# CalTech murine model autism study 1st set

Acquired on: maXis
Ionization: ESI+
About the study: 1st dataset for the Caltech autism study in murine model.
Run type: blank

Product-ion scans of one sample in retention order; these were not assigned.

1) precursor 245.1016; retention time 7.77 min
strong (>30%): 245.100
medium (5-30%): 203.134 221.152 96.010 136.986 158.011 151.984 189.046 226.175 239.106 223.068 134.018
weak (<5%): 217.241 221.741

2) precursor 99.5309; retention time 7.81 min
strong (>30%): 97.032 98.019 96.004 87.004

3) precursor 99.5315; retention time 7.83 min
strong (>30%): 96.011 97.012 98.010 97.028 89.000 87.004
medium (5-30%): 88.005 88.091

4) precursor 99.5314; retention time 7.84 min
strong (>30%): 97.013 89.000 97.029 90.951 98.008 96.011

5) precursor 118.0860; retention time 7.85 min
strong (>30%): 118.088
medium (5-30%): 98.019 93.942 114.022

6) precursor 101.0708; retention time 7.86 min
strong (>30%): 101.072
medium (5-30%): 88.023 97.030 79.017

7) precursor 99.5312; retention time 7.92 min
strong (>30%): 88.006 87.003 96.009 97.010 98.008

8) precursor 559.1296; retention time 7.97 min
strong (>30%): 559.132
medium (5-30%): 218.922 226.072 144.024 557.436 494.697 102.067 226.038 303.063 368.806 212.993 225.060 158.901 187.076 359.947 523.934 375.006 460.824 373.086 373.153 406.711 502.148 520.745 557.325
weak (<5%): 142.938 451.189 318.876 367.199 467.973 274.927 314.239 502.559 258.931 299.063 488.319 555.382

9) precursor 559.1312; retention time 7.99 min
strong (>30%): 559.131
medium (5-30%): 258.109 269.972 162.831 284.029 195.909 191.062 223.068 247.943 302.055 538.414 424.982 471.142 557.519 87.043 215.020 355.072 447.298 503.356 120.989 123.109 218.888 226.045 424.924 516.673 519.262 254.820 371.099 416.738 477.002
weak (<5%): 453.321 544.955 248.866 471.673 296.909 463.868

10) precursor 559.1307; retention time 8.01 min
strong (>30%): 559.125
medium (5-30%): 371.085 394.936 283.047 177.025 356.991 429.282 459.732 547.831 192.002 170.041 370.960 425.893 514.000 287.006 426.916 444.191 148.921 90.974 227.047 543.789 415.941 446.686 524.461 259.892 483.335 494.071 456.124 534.694 557.327
weak (<5%): 479.695

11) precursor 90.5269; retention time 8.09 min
strong (>30%): 88.023 88.001
medium (5-30%): 78.950 79.021

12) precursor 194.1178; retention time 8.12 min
strong (>30%): 194.119
medium (5-30%): 135.044 89.058 152.091 133.087
weak (<5%): 148.997

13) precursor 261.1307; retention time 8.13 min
strong (>30%): 261.132
medium (5-30%): 227.061 237.119 224.046 203.029 223.042 202.134 237.001
weak (<5%): 240.001 80.950 170.072 218.878 243.152 191.083 256.883

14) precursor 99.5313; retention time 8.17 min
strong (>30%): 97.010 88.025 98.007 77.998 88.003 74.935

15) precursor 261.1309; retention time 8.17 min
strong (>30%): 261.131
medium (5-30%): 234.961 184.044 186.988 207.256 201.115
weak (<5%): 158.969

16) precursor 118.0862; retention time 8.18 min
strong (>30%): 118.085
medium (5-30%): 94.015

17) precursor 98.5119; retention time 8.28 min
strong (>30%): 97.012 82.068 88.014 89.949 74.938

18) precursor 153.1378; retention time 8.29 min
strong (>30%): 153.139
medium (5-30%): 111.068 125.082 97.010 93.071

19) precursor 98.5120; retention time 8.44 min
strong (>30%): 88.004 97.011 96.011 88.022
medium (5-30%): 92.947

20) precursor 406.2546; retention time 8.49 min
strong (>30%): 406.255
medium (5-30%): 196.113 197.117 183.118
weak (<5%): 351.768 155.002 390.223 179.081 216.062 363.797 312.765 350.888 274.800 316.969 391.235 189.022 195.101 296.895 288.175 382.309 260.038 362.126 302.056 337.173

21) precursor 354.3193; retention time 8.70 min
strong (>30%): 331.302 354.324 313.291 332.307
medium (5-30%): 147.084 99.066 149.102 308.899 318.777 131.052 331.677 125.135 177.009 183.106 334.252 80.946 118.075 131.088 314.285 216.915 314.118 179.069 135.081 349.320 284.858 313.227 77.004 81.068 331.258 336.070 236.876 244.077 314.209 162.903 258.987 292.981

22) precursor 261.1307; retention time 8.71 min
strong (>30%): 261.129
medium (5-30%): 114.017 202.090

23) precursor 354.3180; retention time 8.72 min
strong (>30%): 354.318 331.301
medium (5-30%): 332.304 147.086 80.946 99.109 216.930 351.654 352.179 77.003 329.315 308.073 107.964 331.925 135.085 284.276 333.313
weak (<5%): 149.093 303.179 334.109 131.089 350.337 79.019 313.297 103.075 352.423 95.014 236.925 282.925 349.324 295.137 331.699 249.185 99.060 132.992 207.100

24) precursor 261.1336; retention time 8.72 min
strong (>30%): 261.133
medium (5-30%): 220.871 253.908 194.986 152.967 207.141 219.075 161.096 186.936 259.117 192.002 200.854 227.054
weak (<5%): 196.002

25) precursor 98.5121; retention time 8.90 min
strong (>30%): 96.008 88.003 97.009

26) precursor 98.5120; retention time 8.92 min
strong (>30%): 98.512 86.506 97.008 96.007

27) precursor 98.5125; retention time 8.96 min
strong (>30%): 97.008 98.513
medium (5-30%): 86.508 89.469

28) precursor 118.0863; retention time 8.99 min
strong (>30%): 118.087
medium (5-30%): 116.973

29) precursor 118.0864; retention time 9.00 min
strong (>30%): 118.088
medium (5-30%): 76.932 104.957

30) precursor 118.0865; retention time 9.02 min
strong (>30%): 118.086
weak (<5%): 104.959

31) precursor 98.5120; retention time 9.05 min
strong (>30%): 87.003 88.006 85.999 87.984

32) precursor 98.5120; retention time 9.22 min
strong (>30%): 97.010 86.007
medium (5-30%): 88.004 96.010 87.005

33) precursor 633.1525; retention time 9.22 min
strong (>30%): 633.150
medium (5-30%): 371.109 223.066 287.011 297.085 298.080 373.098 552.998
weak (<5%): 225.055 354.081 300.084 301.006 224.057 255.234 331.168 410.175 283.029 294.054 101.072 453.301 551.648 286.007 299.069 301.138 522.690 182.086 198.931 273.190 274.940 305.018 356.759 377.169 533.041 119.094 175.031 377.232

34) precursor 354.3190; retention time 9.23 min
strong (>30%): 331.304 354.319
medium (5-30%): 332.306 349.308 145.105 313.291 131.089 350.317 117.073 147.083 230.147 123.116 319.012 79.021
weak (<5%): 95.018 93.039 171.122 82.947 169.981 137.036 248.220 252.735 256.852

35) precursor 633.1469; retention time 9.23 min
strong (>30%): 633.149
medium (5-30%): 630.358 373.096 299.067 301.067 227.039 603.500 77.991 321.247 448.126 343.217
weak (<5%): 374.102 371.098 604.652 168.064 355.076 375.087 614.387 213.052 357.073 324.813 631.531 202.858 224.063 91.060 372.088 377.069 214.820 360.032 374.819 391.102 546.807 207.022 210.964 268.011 305.245

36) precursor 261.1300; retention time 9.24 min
strong (>30%): 261.132
medium (5-30%): 203.123 203.096 153.990 206.116 220.864 207.118
weak (<5%): 190.874 212.011

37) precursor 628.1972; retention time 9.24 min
strong (>30%): 371.103 355.069
medium (5-30%): 223.063 373.107 356.067 285.006 281.052 372.096 225.041 357.066 359.027 374.099 208.093 378.339 445.111 131.058 626.433 299.060 301.060 446.152 577.336 346.081 359.107 225.013 420.885 132.985 223.036 340.783 446.098 226.037 446.058 447.023 125.035 297.082 375.121 83.023

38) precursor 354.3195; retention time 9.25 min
strong (>30%): 354.320 331.305 332.304
medium (5-30%): 349.312 95.017 313.289 350.313 117.076 352.164 175.120 121.064 336.840 315.826 261.030 308.907
weak (<5%): 79.001 93.036 151.098 222.033 208.969 285.261 111.049 119.053 80.948 147.074 286.980 111.116 221.199 235.219

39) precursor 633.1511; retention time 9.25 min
strong (>30%): 633.151
medium (5-30%): 223.060 357.076 299.063 300.090 580.131 355.019 373.088 184.886
weak (<5%): 177.027 168.057 287.050 357.218 160.062 286.004 566.779 201.993 270.975 396.343 173.079 225.039 301.018 287.011 434.713 443.319 466.748 611.845 300.060 163.940 284.054 407.300 548.626 565.730 222.961 271.113 218.879

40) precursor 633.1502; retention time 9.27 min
strong (>30%): 633.154
medium (5-30%): 631.427 373.085 525.686 80.049 372.074 226.949
weak (<5%): 422.835 617.351 422.756 184.071 419.932 355.070 319.118 358.062 374.232 169.046 402.756 416.111 613.573 88.875 448.111 463.955 516.672 609.343 446.030 216.897 435.377 517.280 550.763 301.185 502.653 412.100
